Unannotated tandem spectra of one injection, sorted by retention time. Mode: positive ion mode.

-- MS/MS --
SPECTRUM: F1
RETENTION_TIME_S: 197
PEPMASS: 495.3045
# mass/charge	RelativeIntensity (%)
495.299	100.0
479.276	4.1
478.272	12.7
467.275	10.2
466.272	27.9
452.256	9.0
421.214	10.9
350.177	5.1
253.089	3.5
225.094	7.6
155.122	10.8
129.143	4.7
112.117	7.3
100.080	4.1

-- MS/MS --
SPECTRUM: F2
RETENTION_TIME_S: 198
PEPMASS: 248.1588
# mass/charge	RelativeIntensity (%)
226.097	14.3
225.094	100.0
210.071	14.0
207.084	8.1
182.076	9.0
155.122	54.8
131.053	11.2
120.061	10.1
119.053	7.6
113.075	13.0
112.117	22.3
107.053	12.5
91.059	9.2
84.086	15.6

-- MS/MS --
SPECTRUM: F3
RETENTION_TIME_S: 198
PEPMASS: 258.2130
# mass/charge	RelativeIntensity (%)
258.210	35.8
241.202	10.7
240.199	100.0
223.191	4.4
222.189	36.3
95.090	4.4

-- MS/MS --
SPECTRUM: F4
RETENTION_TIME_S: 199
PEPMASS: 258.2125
# mass/charge	RelativeIntensity (%)
258.210	38.5
241.203	11.8
240.200	100.0
223.192	5.1
222.189	37.5
95.091	4.2
81.075	4.4
70.070	3.5

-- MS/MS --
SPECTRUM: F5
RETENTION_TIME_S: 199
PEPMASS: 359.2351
# mass/charge	RelativeIntensity (%)
246.148	17.0
229.159	16.1
229.121	30.3
212.095	50.7
200.143	27.0
187.110	38.2
183.118	39.1
166.090	38.9
155.122	22.0
141.106	44.9
132.106	19.1
120.085	16.6
86.101	100.0
70.071	16.2

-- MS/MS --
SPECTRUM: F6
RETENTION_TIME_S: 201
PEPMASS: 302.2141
# mass/charge	RelativeIntensity (%)
218.156	4.1
189.127	9.4
171.117	5.4
144.125	4.6
143.122	79.3
132.106	21.5
87.105	4.3
86.101	100.0
69.075	3.3

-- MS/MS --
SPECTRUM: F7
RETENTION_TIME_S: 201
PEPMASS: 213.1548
# mass/charge	RelativeIntensity (%)
149.136	6.2
136.125	9.5
135.121	100.0
133.105	10.3
107.090	16.9
105.075	3.4
105.048	3.7
97.070	3.6
93.075	25.8
91.059	8.7
83.055	4.6
81.075	3.0
79.060	15.9

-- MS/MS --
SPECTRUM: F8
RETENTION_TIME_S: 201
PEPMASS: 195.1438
# mass/charge	RelativeIntensity (%)
149.137	5.2
136.125	5.7
135.121	100.0
135.048	7.8
133.106	6.9
107.091	23.0
105.073	8.9
105.049	8.8
95.054	5.3
93.075	27.1
91.060	8.6
83.056	4.9
79.059	14.9
77.044	5.2

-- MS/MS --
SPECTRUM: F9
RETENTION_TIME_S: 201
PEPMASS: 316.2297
# mass/charge	RelativeIntensity (%)
239.073	6.3
203.143	16.4
188.074	34.2
185.132	8.1
158.123	7.7
157.137	43.7
146.063	16.3
144.085	7.3
136.080	6.2
132.107	25.6
120.085	14.2
110.076	13.1
86.101	100.0
84.085	8.1

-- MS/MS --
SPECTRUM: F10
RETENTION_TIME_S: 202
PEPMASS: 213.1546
# mass/charge	RelativeIntensity (%)
149.136	6.9
136.124	7.9
135.121	100.0
133.105	9.4
117.075	3.0
107.090	15.7
105.072	4.7
105.049	7.9
97.069	4.7
93.075	29.1
91.059	13.0
83.054	6.9
81.075	6.4
79.059	20.9

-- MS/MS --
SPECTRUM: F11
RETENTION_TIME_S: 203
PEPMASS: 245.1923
# mass/charge	RelativeIntensity (%)
179.111	21.4
165.095	12.2
161.101	22.9
146.122	23.3
137.101	57.0
133.105	34.9
125.063	8.3
120.093	14.4
119.090	100.0
117.074	11.3
105.074	10.3
91.059	21.2
86.101	29.4
72.086	18.7

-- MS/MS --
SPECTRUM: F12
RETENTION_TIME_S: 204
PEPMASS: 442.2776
# mass/charge	RelativeIntensity (%)
442.272	29.5
425.246	8.7
294.221	11.2
278.197	3.1
277.195	15.7
276.210	12.0
223.148	4.7
220.137	7.4
207.124	13.5
206.121	100.0
205.137	16.5
149.064	4.2
107.053	10.6
72.086	4.6

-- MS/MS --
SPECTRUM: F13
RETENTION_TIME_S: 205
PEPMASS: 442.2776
# mass/charge	RelativeIntensity (%)
442.272	26.6
425.246	8.0
294.221	10.2
278.198	3.1
277.195	16.3
276.210	11.4
223.148	4.3
220.137	7.2
207.124	14.1
206.121	100.0
205.137	17.5
149.064	4.6
107.054	11.7
72.086	5.2

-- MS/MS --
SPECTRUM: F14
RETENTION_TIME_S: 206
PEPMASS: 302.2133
# mass/charge	RelativeIntensity (%)
193.090	4.1
171.117	5.9
144.126	6.7
143.122	97.9
132.107	7.3
130.089	3.1
129.107	12.5
120.085	20.3
110.077	3.9
107.053	3.1
87.104	5.8
86.101	100.0
84.086	5.3
70.071	3.3

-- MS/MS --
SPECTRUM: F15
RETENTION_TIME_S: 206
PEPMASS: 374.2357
# mass/charge	RelativeIntensity (%)
243.137	61.4
242.151	5.3
233.167	5.2
215.143	36.9
197.132	45.6
157.138	13.6
136.080	5.8
132.106	33.9
120.085	29.2
116.075	14.9
102.059	15.3
87.106	5.1
86.102	100.0
84.049	9.4

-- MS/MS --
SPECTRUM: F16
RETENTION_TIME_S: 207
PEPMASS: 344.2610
# mass/charge	RelativeIntensity (%)
245.189	11.2
230.162	5.3
229.158	32.4
213.163	5.8
199.184	4.1
187.149	6.3
186.172	3.6
185.169	55.7
183.153	8.6
132.106	3.9
87.104	4.8
86.101	100.0
72.086	23.0
70.071	12.1

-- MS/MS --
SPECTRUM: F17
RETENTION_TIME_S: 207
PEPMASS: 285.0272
# mass/charge	RelativeIntensity (%)
157.019	5.7
156.016	97.4
132.017	3.3
130.020	8.9
120.060	5.6
110.064	8.4
109.052	5.5
108.049	100.0
93.058	4.6
92.054	72.9

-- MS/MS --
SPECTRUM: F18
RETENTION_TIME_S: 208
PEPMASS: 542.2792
# mass/charge	RelativeIntensity (%)
458.230	8.0
349.200	26.6
331.189	12.7
313.179	23.5
295.169	11.1
279.173	19.2
265.158	11.5
237.120	12.2
236.116	100.0
218.105	17.5
215.143	11.2
200.096	9.5
187.148	24.4
86.102	12.1

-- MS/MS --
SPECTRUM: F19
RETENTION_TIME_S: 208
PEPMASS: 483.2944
# mass/charge	RelativeIntensity (%)
296.126	56.3
294.183	48.5
246.184	36.7
213.092	62.3
197.132	55.7
185.097	100.0
169.137	38.6
156.081	37.2
136.080	80.9
120.085	58.4
110.076	44.7
86.101	58.4
84.086	37.2
70.071	37.7

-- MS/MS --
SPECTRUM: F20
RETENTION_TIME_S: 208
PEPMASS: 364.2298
# mass/charge	RelativeIntensity (%)
203.124	38.4
172.090	19.0
171.154	41.9
166.090	69.7
158.104	67.0
147.121	34.9
130.091	21.2
129.107	22.7
120.085	100.0
110.075	37.9
104.058	24.0
86.102	74.1
84.087	19.5
72.086	34.0

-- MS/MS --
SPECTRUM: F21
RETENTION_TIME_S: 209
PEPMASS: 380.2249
# mass/charge	RelativeIntensity (%)
215.142	3.5
188.151	7.5
187.148	100.0
169.138	3.1
166.090	3.6
143.122	7.6
142.127	17.9
120.085	7.4
101.076	9.6
86.102	21.8
74.066	4.3

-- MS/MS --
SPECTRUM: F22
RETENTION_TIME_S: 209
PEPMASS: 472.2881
# mass/charge	RelativeIntensity (%)
472.283	74.6
455.257	17.6
307.206	16.3
306.220	14.6
294.221	13.6
277.194	17.8
276.211	14.0
237.135	14.2
236.132	100.0
235.147	18.2
207.123	15.4
206.121	97.3
205.137	15.6
137.064	20.1

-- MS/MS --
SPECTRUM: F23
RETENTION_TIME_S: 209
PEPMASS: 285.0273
# mass/charge	RelativeIntensity (%)
157.018	5.5
156.015	84.8
132.017	3.3
130.021	12.3
120.060	4.6
110.066	8.1
109.052	4.1
108.049	100.0
93.057	3.2
92.054	72.9

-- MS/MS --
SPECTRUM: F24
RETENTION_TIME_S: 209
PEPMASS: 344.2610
# mass/charge	RelativeIntensity (%)
245.189	6.2
231.174	5.1
230.162	11.9
229.158	100.0
211.150	5.7
187.148	7.7
185.169	38.0
183.154	15.7
132.105	6.6
120.084	6.9
110.075	5.4
86.101	80.8
72.086	15.0
70.071	31.5

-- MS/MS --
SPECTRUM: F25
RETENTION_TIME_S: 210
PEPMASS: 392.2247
# mass/charge	RelativeIntensity (%)
319.176	74.1
235.117	18.6
201.127	13.3
199.148	100.0
171.153	40.6
166.090	18.8
155.122	17.8
136.080	19.1
130.091	13.6
120.085	58.3
110.076	20.0
98.101	86.4
86.101	64.1
84.085	13.8

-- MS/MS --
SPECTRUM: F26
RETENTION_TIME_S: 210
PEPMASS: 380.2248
# mass/charge	RelativeIntensity (%)
267.138	3.2
215.144	4.0
188.152	7.2
187.148	100.0
166.089	5.6
143.124	8.2
142.127	18.3
120.085	12.2
101.076	10.5
86.101	26.8
74.065	4.8

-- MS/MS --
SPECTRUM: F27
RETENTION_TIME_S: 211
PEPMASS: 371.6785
# mass/charge	RelativeIntensity (%)
245.132	40.7
218.140	16.1
217.137	100.0
197.132	14.0
181.065	17.4
170.096	14.7
153.070	48.0
142.036	14.4
120.086	31.2
111.060	16.3
110.076	94.6
86.102	46.0
84.049	14.7
70.071	17.6

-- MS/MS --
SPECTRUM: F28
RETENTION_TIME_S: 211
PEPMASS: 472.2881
# mass/charge	RelativeIntensity (%)
472.283	87.9
470.158	29.7
469.165	23.6
455.258	19.3
307.203	20.1
236.132	97.0
229.158	21.4
206.122	100.0
205.136	18.7
199.183	25.5
143.122	18.3
137.063	25.8
86.101	40.5
72.085	19.1

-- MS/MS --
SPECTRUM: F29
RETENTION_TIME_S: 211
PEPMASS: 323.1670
# mass/charge	RelativeIntensity (%)
182.085	25.3
165.080	6.0
164.075	100.0
148.079	5.8
147.119	4.7
136.080	37.1
126.094	5.1
124.080	29.3
120.084	6.7
110.075	4.4
107.053	4.9
96.083	3.7
86.101	4.9
84.086	7.8

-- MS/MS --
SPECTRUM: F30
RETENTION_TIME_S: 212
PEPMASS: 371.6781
# mass/charge	RelativeIntensity (%)
245.132	37.2
217.136	78.9
181.064	13.3
170.096	12.1
153.070	42.7
143.121	11.3
142.036	14.2
121.047	12.1
120.084	41.1
111.060	15.6
110.076	100.0
86.101	40.6
84.049	13.5
70.070	21.8

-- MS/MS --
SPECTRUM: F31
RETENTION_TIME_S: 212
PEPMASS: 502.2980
# mass/charge	RelativeIntensity (%)
502.292	53.3
485.266	12.2
423.323	8.1
324.231	16.2
307.205	19.3
306.219	18.4
279.136	20.0
253.159	7.5
250.147	8.5
237.134	15.8
236.131	100.0
235.147	16.8
137.064	14.4
86.102	9.4

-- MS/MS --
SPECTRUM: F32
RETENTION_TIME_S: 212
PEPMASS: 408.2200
# mass/charge	RelativeIntensity (%)
406.257	23.1
333.154	16.3
311.203	17.4
277.122	45.5
231.115	40.1
215.142	57.9
186.096	16.0
169.138	16.4
166.090	89.8
147.119	25.1
120.085	92.8
110.076	31.2
86.101	100.0
84.049	20.8

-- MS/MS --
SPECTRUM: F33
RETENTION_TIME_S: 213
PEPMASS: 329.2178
# mass/charge	RelativeIntensity (%)
259.120	8.2
170.085	48.1
161.063	20.8
159.121	9.0
157.105	9.5
153.077	9.8
152.075	100.0
149.064	54.1
142.089	7.9
124.080	7.4
123.048	21.3
120.085	7.8
110.075	12.2
86.101	10.2

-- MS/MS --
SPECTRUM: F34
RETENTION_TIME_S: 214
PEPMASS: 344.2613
# mass/charge	RelativeIntensity (%)
255.068	3.6
245.189	19.7
237.135	5.9
213.163	9.9
199.184	4.0
186.171	5.0
185.168	52.3
166.064	4.2
132.106	7.1
110.075	7.0
87.104	5.5
86.101	100.0
72.086	32.6
70.071	5.0

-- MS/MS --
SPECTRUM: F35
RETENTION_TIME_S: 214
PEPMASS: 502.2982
# mass/charge	RelativeIntensity (%)
502.292	46.6
500.299	16.5
423.322	22.2
307.204	22.8
279.137	41.1
243.138	19.8
237.137	17.9
236.131	100.0
215.143	26.2
197.131	15.6
159.095	15.9
120.086	35.0
110.076	24.8
86.101	43.0

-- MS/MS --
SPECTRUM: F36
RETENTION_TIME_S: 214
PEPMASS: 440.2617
# mass/charge	RelativeIntensity (%)
422.161	26.3
357.182	18.0
323.093	56.2
294.222	31.5
277.194	30.9
256.063	47.2
229.157	19.7
206.121	84.2
204.105	45.6
201.058	85.7
187.147	24.2
147.048	100.0
120.085	31.2
86.101	20.5

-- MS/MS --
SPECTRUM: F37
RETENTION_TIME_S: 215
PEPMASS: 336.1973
# mass/charge	RelativeIntensity (%)
317.156	8.8
271.110	11.7
205.101	8.6
204.130	10.6
177.105	17.3
166.091	9.2
149.079	16.0
143.121	42.3
136.067	19.8
132.084	9.4
128.075	10.9
120.085	100.0
110.075	10.6
86.101	30.0

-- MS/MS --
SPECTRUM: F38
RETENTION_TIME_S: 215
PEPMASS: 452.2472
# mass/charge	RelativeIntensity (%)
279.173	3.6
260.170	3.6
259.168	23.0
241.158	5.6
239.179	9.4
213.163	6.0
156.070	11.1
147.089	10.1
146.085	100.0
126.096	5.0
120.085	9.3
110.075	4.1
100.080	37.9
86.101	13.3

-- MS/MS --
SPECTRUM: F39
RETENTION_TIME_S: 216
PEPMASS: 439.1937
# mass/charge	RelativeIntensity (%)
293.207	8.9
292.205	40.3
275.178	16.1
221.132	7.5
215.143	5.4
206.121	7.1
205.109	7.6
204.105	62.9
201.060	7.0
148.051	9.0
147.048	100.0
120.085	7.8
119.054	7.4
86.101	7.3

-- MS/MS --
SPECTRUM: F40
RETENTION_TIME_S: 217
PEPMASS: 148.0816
# mass/charge	RelativeIntensity (%)
148.080	60.8
131.072	6.1
130.069	69.4
120.084	12.0
118.069	6.8
107.074	6.1
106.070	100.0
105.049	17.2
104.060	5.2
103.059	47.1
95.055	6.9
94.070	20.7
79.061	7.0
77.044	6.8

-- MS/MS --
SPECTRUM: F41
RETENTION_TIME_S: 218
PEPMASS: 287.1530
# mass/charge	RelativeIntensity (%)
287.150	100.0
243.154	2.2
216.132	4.8
215.129	60.8
158.063	5.3
133.105	2.6
120.085	2.4
110.076	3.8
108.048	3.5
107.057	1.9
91.058	2.1

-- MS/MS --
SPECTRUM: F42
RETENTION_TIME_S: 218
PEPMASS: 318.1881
# mass/charge	RelativeIntensity (%)
301.154	3.9
171.068	3.2
170.065	22.8
160.098	13.2
159.096	100.0
150.095	3.5
147.118	5.0
144.084	35.3
142.070	8.6
132.085	48.7
130.069	15.2
120.085	6.7
110.076	4.5
86.102	3.5

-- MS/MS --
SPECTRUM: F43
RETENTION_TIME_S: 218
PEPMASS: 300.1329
# mass/charge	RelativeIntensity (%)
189.095	19.5
161.101	72.1
159.084	84.8
147.084	43.7
145.068	71.7
144.060	20.4
133.106	27.0
131.089	100.0
129.074	23.2
124.080	21.3
119.089	71.2
117.075	99.3
105.074	42.4
91.060	48.7

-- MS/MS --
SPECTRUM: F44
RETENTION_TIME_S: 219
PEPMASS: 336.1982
# mass/charge	RelativeIntensity (%)
302.175	4.9
208.062	4.4
177.105	9.5
166.091	13.9
157.105	4.5
147.117	4.8
143.122	80.3
138.097	4.9
136.082	6.3
121.089	7.8
120.085	100.0
110.075	7.4
86.102	65.9
84.086	5.9

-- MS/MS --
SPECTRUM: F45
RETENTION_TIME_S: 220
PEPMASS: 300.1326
# mass/charge	RelativeIntensity (%)
187.078	20.3
177.094	22.8
161.100	91.1
159.084	64.2
149.062	20.3
147.084	38.6
145.069	73.1
143.088	26.0
133.105	34.3
131.089	100.0
119.090	93.5
117.074	96.9
105.075	36.7
91.059	47.8

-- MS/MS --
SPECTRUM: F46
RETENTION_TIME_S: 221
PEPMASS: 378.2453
# mass/charge	RelativeIntensity (%)
265.158	10.6
229.157	10.4
217.140	27.8
213.163	9.8
187.148	16.8
185.168	60.6
176.110	17.1
172.119	30.4
166.091	15.3
120.085	100.0
104.057	10.4
86.101	83.6
72.086	18.5
70.071	9.0

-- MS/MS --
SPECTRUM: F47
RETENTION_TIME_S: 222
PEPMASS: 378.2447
# mass/charge	RelativeIntensity (%)
263.141	16.0
233.161	7.6
229.157	8.7
217.137	10.0
193.126	28.6
187.148	9.3
185.168	11.4
176.110	11.9
172.120	6.8
147.120	26.0
121.088	8.8
120.085	100.0
86.101	35.9
70.071	9.2

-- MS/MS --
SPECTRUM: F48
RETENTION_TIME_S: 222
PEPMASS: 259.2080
# mass/charge	RelativeIntensity (%)
251.071	6.9
181.081	4.1
148.120	4.8
146.122	25.5
131.090	4.3
120.083	9.3
119.092	4.7
112.117	5.2
110.075	17.6
105.075	8.4
103.057	4.4
86.101	100.0
69.075	6.8

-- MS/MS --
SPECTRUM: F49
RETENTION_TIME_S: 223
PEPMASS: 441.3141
# mass/charge	RelativeIntensity (%)
251.143	9.2
233.095	7.3
230.158	10.2
229.158	100.0
225.094	6.5
213.163	5.6
187.147	6.0
185.168	18.0
173.133	6.3
147.048	7.0
120.085	18.3
110.075	5.8
86.102	16.5
70.071	17.7

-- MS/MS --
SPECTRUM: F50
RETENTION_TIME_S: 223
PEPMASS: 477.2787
# mass/charge	RelativeIntensity (%)
264.145	4.4
263.142	28.9
215.142	26.6
188.151	11.6
187.148	100.0
143.124	3.1
142.126	4.8
121.087	3.9
120.085	39.1
116.075	30.1
101.075	3.1
86.101	7.0

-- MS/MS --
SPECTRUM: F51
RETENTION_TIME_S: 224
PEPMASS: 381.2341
# mass/charge	RelativeIntensity (%)
364.222	5.0
363.219	18.7
194.129	13.5
193.126	100.0
148.124	6.4
147.121	56.9
121.088	3.4
120.086	13.7
119.090	8.4
105.074	11.7
91.059	4.3

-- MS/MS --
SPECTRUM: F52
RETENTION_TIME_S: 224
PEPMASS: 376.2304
# mass/charge	RelativeIntensity (%)
279.173	10.5
264.143	14.5
263.142	100.0
229.159	15.4
219.153	12.6
217.140	24.8
183.153	9.1
172.120	11.7
169.138	6.8
166.091	7.9
120.085	94.1
86.101	21.9
72.086	6.4
70.071	29.1

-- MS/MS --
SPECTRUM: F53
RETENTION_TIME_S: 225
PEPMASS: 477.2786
# mass/charge	RelativeIntensity (%)
264.145	7.2
263.142	26.3
216.147	4.0
215.143	26.9
188.151	11.5
187.148	100.0
142.127	4.1
136.080	3.4
121.088	3.9
120.085	49.2
116.075	31.6
101.075	4.4
86.101	6.5

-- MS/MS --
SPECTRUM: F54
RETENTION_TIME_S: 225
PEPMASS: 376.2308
# mass/charge	RelativeIntensity (%)
279.172	10.6
263.143	35.3
229.159	11.6
219.151	8.8
217.140	13.6
185.169	12.0
180.105	5.9
172.120	14.3
166.090	6.7
121.087	6.7
120.085	100.0
86.101	22.8
72.087	7.1
70.071	11.5

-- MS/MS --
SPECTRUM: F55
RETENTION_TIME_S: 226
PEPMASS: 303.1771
# mass/charge	RelativeIntensity (%)
209.121	10.2
191.110	18.9
180.106	100.0
173.101	10.8
163.116	16.4
149.101	11.4
145.105	19.6
138.096	12.6
135.121	11.1
131.090	11.6
124.080	28.1
121.104	16.2
110.075	10.8
107.054	9.9

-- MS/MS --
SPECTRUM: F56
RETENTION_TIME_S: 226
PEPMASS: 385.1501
# mass/charge	RelativeIntensity (%)
303.171	6.3
181.108	10.6
180.105	100.0
124.080	15.6
120.085	18.5
110.076	5.6
86.101	3.2

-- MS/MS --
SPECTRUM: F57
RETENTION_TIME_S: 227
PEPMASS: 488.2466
# mass/charge	RelativeIntensity (%)
488.241	19.2
341.174	3.2
295.169	10.9
170.121	7.7
167.057	8.7
166.090	3.3
166.054	100.0
148.044	4.0
138.059	21.3
126.059	9.0
122.064	13.7
120.085	6.8
108.049	9.8
86.101	3.7

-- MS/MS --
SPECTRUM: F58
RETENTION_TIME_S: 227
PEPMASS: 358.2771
# mass/charge	RelativeIntensity (%)
245.190	18.2
227.180	4.4
204.067	3.2
199.185	36.7
159.096	4.3
132.106	5.5
131.053	4.8
130.090	5.3
130.069	3.3
110.075	3.6
105.075	5.3
87.104	6.3
86.101	100.0

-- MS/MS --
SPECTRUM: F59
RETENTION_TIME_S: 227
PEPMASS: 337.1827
# mass/charge	RelativeIntensity (%)
182.085	25.1
165.078	8.6
164.075	100.0
136.080	34.2
124.080	14.2

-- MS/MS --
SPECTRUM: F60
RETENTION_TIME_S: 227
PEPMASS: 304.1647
# mass/charge	RelativeIntensity (%)
209.120	33.3
191.110	96.4
180.106	98.3
173.101	61.7
163.115	94.9
149.100	50.1
145.106	100.0
135.121	34.7
131.089	54.6
124.080	30.6
121.105	60.7
119.090	19.6
107.089	20.4
107.054	38.0

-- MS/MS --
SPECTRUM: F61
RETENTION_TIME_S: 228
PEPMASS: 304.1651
# mass/charge	RelativeIntensity (%)
209.119	12.5
191.110	40.9
181.110	14.1
180.105	100.0
173.099	20.1
163.116	41.3
149.100	19.4
145.106	35.9
138.096	11.9
135.121	12.9
131.090	20.6
124.080	37.4
121.106	26.8
107.054	19.2

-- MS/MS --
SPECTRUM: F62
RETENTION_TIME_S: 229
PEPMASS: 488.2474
# mass/charge	RelativeIntensity (%)
488.243	26.1
295.170	15.4
243.139	38.8
238.078	23.8
199.184	37.1
197.132	16.8
180.036	14.7
166.054	100.0
138.059	18.9
132.106	15.4
122.064	12.9
120.085	21.3
108.049	13.4
86.102	50.3

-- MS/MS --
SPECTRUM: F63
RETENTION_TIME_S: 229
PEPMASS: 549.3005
# mass/charge	RelativeIntensity (%)
434.232	4.8
288.166	6.2
287.164	33.5
264.145	6.0
263.142	41.0
260.172	10.7
259.168	74.8
239.179	5.3
147.089	8.8
146.086	100.0
120.085	23.1
116.075	26.3
100.080	13.7
86.103	6.9

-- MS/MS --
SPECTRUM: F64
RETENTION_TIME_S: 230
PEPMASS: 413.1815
# mass/charge	RelativeIntensity (%)
395.166	40.6
283.113	50.4
261.127	14.4
207.090	13.2
206.085	89.0
184.102	15.7
164.074	32.1
159.062	25.1
149.078	100.0
142.092	15.7
136.080	55.1
132.053	19.8
120.084	21.2
107.053	71.3

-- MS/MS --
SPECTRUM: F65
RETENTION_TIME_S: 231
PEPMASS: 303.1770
# mass/charge	RelativeIntensity (%)
255.117	15.5
227.122	8.2
191.111	9.6
181.108	10.2
180.106	100.0
175.114	7.5
163.117	9.7
149.101	7.0
145.106	14.4
138.095	14.3
124.080	11.5
121.103	12.2
119.088	6.9
107.090	6.3

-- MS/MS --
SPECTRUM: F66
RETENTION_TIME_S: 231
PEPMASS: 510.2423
# mass/charge	RelativeIntensity (%)
510.236	100.0
434.184	10.5
376.143	12.9
358.231	9.8
357.227	44.5
331.211	17.4
318.100	9.2
273.170	20.5
260.058	19.2
215.130	16.1
188.039	15.8
157.992	10.8
136.079	6.5
120.085	9.4

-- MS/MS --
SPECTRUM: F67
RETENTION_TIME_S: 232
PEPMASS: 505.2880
# mass/charge	RelativeIntensity (%)
357.227	5.3
263.141	6.5
239.082	10.8
238.078	100.0
229.158	7.0
180.036	24.0
166.058	16.7
159.096	5.5
152.041	15.2
136.081	10.5
126.026	5.2
120.085	11.2
108.016	14.8
86.101	10.7

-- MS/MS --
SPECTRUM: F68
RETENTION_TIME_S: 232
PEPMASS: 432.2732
# mass/charge	RelativeIntensity (%)
378.166	15.8
279.099	51.2
260.198	21.5
251.105	18.4
249.161	13.7
215.106	26.3
199.185	14.6
187.112	40.2
157.140	14.7
147.117	28.0
136.080	100.0
130.091	17.8
129.106	18.0
86.102	61.0

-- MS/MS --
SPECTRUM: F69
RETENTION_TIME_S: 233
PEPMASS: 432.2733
# mass/charge	RelativeIntensity (%)
378.170	15.5
309.092	27.9
279.101	47.4
260.201	15.1
251.104	20.2
215.105	22.9
199.185	16.6
187.113	25.8
185.131	16.7
157.138	22.1
147.117	16.3
136.080	100.0
130.090	13.4
86.101	81.4

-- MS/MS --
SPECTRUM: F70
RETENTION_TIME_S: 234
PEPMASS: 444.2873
# mass/charge	RelativeIntensity (%)
345.185	5.9
299.141	5.7
296.208	5.5
295.204	41.2
278.179	23.8
277.193	8.3
207.125	16.5
206.121	100.0
173.132	5.5
136.080	8.5
130.127	22.2
120.085	7.6
107.054	16.0
86.102	10.1

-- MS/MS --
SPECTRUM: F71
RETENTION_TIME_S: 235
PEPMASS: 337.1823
# mass/charge	RelativeIntensity (%)
182.085	16.9
165.077	6.9
164.074	100.0
137.083	3.3
136.080	31.3
124.080	14.3

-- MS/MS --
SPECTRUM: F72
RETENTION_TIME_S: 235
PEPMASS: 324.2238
# mass/charge	RelativeIntensity (%)
193.127	20.5
175.115	31.5
151.116	22.5
151.080	24.2
149.100	37.3
147.121	43.1
133.106	100.0
132.106	28.6
131.090	58.7
119.089	24.2
107.090	17.3
105.074	48.8
91.059	24.2
86.101	35.9

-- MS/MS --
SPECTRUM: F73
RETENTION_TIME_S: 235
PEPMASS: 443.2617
# mass/charge	RelativeIntensity (%)
443.256	6.0
296.207	6.3
295.204	37.9
278.179	22.9
277.195	8.2
207.124	14.2
206.121	100.0
185.169	6.4
180.107	5.0
136.080	9.2
130.127	21.4
120.084	5.5
107.054	14.8
86.102	9.5

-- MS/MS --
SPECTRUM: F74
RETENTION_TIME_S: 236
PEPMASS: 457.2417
# mass/charge	RelativeIntensity (%)
310.190	8.0
309.184	57.6
292.158	20.8
291.173	14.8
229.158	25.5
207.124	15.2
206.121	100.0
199.185	5.9
144.106	33.3
143.122	13.8
134.065	5.7
126.096	28.4
107.053	19.4
86.101	8.0

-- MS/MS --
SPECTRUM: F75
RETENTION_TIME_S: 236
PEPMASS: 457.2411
# mass/charge	RelativeIntensity (%)
310.187	8.2
309.184	41.3
292.158	24.0
291.175	9.3
229.158	53.0
207.125	19.0
206.121	100.0
199.185	12.3
144.105	20.8
143.123	14.3
134.065	8.0
126.096	34.1
107.054	18.7
86.102	18.4

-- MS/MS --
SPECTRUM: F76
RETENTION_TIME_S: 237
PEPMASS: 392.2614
# mass/charge	RelativeIntensity (%)
377.281	9.8
317.160	7.9
280.176	6.2
279.172	19.6
233.169	13.7
199.184	26.0
180.109	8.2
166.091	8.2
147.119	7.8
121.091	8.8
120.085	100.0
93.075	5.9
87.105	7.2
86.101	71.5

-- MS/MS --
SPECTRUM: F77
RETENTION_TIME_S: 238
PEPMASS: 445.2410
# mass/charge	RelativeIntensity (%)
445.236	8.8
295.201	4.0
268.177	12.7
267.174	74.6
251.151	17.4
250.147	100.0
206.121	10.0
179.074	14.2
138.067	7.6
137.064	65.1
72.086	7.2

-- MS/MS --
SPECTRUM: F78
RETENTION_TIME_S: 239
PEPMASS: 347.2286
# mass/charge	RelativeIntensity (%)
329.214	77.8
311.204	63.0
253.199	34.3
217.126	38.4
203.110	38.6
173.136	39.5
171.121	38.0
161.137	55.0
159.121	100.0
157.105	56.4
147.121	50.9
145.106	70.1
142.089	33.4
131.089	37.1

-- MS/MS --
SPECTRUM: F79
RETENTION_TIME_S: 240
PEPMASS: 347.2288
# mass/charge	RelativeIntensity (%)
329.214	80.0
311.204	66.3
253.199	37.6
217.126	40.6
203.111	43.4
173.136	36.1
171.121	43.6
161.137	61.7
159.121	100.0
157.105	61.2
147.121	52.4
145.105	77.5
131.090	38.9
105.075	33.6

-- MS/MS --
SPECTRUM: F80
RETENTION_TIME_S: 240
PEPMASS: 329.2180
# mass/charge	RelativeIntensity (%)
311.202	56.3
254.206	37.6
183.121	40.6
173.137	65.5
171.120	39.3
161.137	44.8
159.121	83.3
157.106	57.8
151.080	36.1
147.121	66.7
145.106	100.0
133.106	47.5
131.091	50.3
119.090	36.0

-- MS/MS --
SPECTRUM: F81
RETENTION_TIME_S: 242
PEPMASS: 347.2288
# mass/charge	RelativeIntensity (%)
345.191	78.5
329.214	48.5
311.204	34.2
273.171	100.0
183.120	24.6
173.136	26.8
171.121	30.8
161.136	34.9
159.122	65.9
157.105	43.7
151.079	26.0
147.121	37.6
145.105	52.6
133.105	24.5

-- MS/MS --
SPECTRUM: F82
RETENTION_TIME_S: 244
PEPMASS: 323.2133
# mass/charge	RelativeIntensity (%)
196.088	4.6
195.086	3.7
166.091	4.1
150.085	3.4
149.084	7.3
148.080	10.1
132.079	5.8
131.074	100.0
117.096	3.6
103.079	30.2
95.090	3.4
85.070	7.5
81.075	3.4
59.056	6.3

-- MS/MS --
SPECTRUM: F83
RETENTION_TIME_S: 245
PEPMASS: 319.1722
# mass/charge	RelativeIntensity (%)
273.163	3.8
259.147	6.4
195.088	6.8
194.085	74.7
176.074	16.9
167.093	5.2
166.090	62.5
149.086	10.8
148.080	100.0
136.079	4.9
135.071	8.9
134.064	20.6
124.080	5.5
106.070	7.3

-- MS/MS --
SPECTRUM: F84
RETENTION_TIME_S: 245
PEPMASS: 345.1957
# mass/charge	RelativeIntensity (%)
345.191	95.6
274.174	11.7
273.170	100.0
159.121	3.1

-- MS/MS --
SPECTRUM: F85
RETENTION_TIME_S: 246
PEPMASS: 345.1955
# mass/charge	RelativeIntensity (%)
345.191	79.5
274.173	11.7
273.171	100.0

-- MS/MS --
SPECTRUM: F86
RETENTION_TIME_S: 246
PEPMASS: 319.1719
# mass/charge	RelativeIntensity (%)
259.147	6.8
194.085	81.5
176.072	11.3
167.092	7.2
166.090	79.3
159.121	8.5
149.083	10.8
148.080	100.0
135.070	9.9
134.064	26.8
133.105	7.7
131.079	10.1
124.081	7.6
119.089	8.2

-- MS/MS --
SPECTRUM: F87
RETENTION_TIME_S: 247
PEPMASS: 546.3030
# mass/charge	RelativeIntensity (%)
240.077	6.9
239.082	6.4
238.077	100.0
229.121	3.9
201.128	3.8
198.046	5.1
180.105	4.5
180.037	21.1
166.057	16.1
159.095	3.2
152.041	19.0
126.027	6.7
108.016	17.5
86.099	3.0

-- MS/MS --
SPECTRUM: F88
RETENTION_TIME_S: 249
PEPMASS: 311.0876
# mass/charge	RelativeIntensity (%)
311.084	18.3
245.107	11.7
230.083	4.7
218.026	7.6
173.062	6.5
157.084	6.8
156.081	100.0
156.016	40.8
155.072	7.5
154.065	12.0
141.057	3.6
127.054	3.7
108.049	35.3
92.054	21.7

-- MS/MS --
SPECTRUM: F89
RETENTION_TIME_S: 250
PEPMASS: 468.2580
# mass/charge	RelativeIntensity (%)
468.253	10.1
466.293	10.3
346.185	3.7
345.178	21.7
344.175	100.0
343.168	18.2
285.162	12.7
180.104	3.4
157.084	5.9
156.081	55.4
110.075	26.4

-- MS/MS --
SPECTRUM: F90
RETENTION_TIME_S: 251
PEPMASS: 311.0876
# mass/charge	RelativeIntensity (%)
311.084	13.2
245.107	10.9
230.083	5.6
218.026	7.2
173.062	7.6
157.084	5.7
156.081	100.0
156.015	40.8
155.073	7.4
154.065	11.7
141.057	4.1
127.054	4.0
108.049	39.6
92.054	24.0

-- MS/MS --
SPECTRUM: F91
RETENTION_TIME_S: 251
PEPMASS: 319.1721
# mass/charge	RelativeIntensity (%)
195.088	10.2
194.084	66.9
178.089	8.0
176.075	20.5
168.106	10.6
166.090	56.2
150.095	13.4
149.084	11.3
148.080	100.0
136.079	14.7
135.072	10.1
134.064	22.9
124.081	6.7
108.085	10.2

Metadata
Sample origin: Mus musculus
MS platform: impact
Preparation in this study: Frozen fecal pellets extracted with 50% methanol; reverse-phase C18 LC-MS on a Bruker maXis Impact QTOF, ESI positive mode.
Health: healthy
Latitude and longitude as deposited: 32.84 N, 117.26 W
Extract: 50% methanol
Time: day 64 post-infection
Treatment: uninfected control
Infection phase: post
Material: feces
Method: LC-MS C18 positive ESI, maXis Impact
Accession: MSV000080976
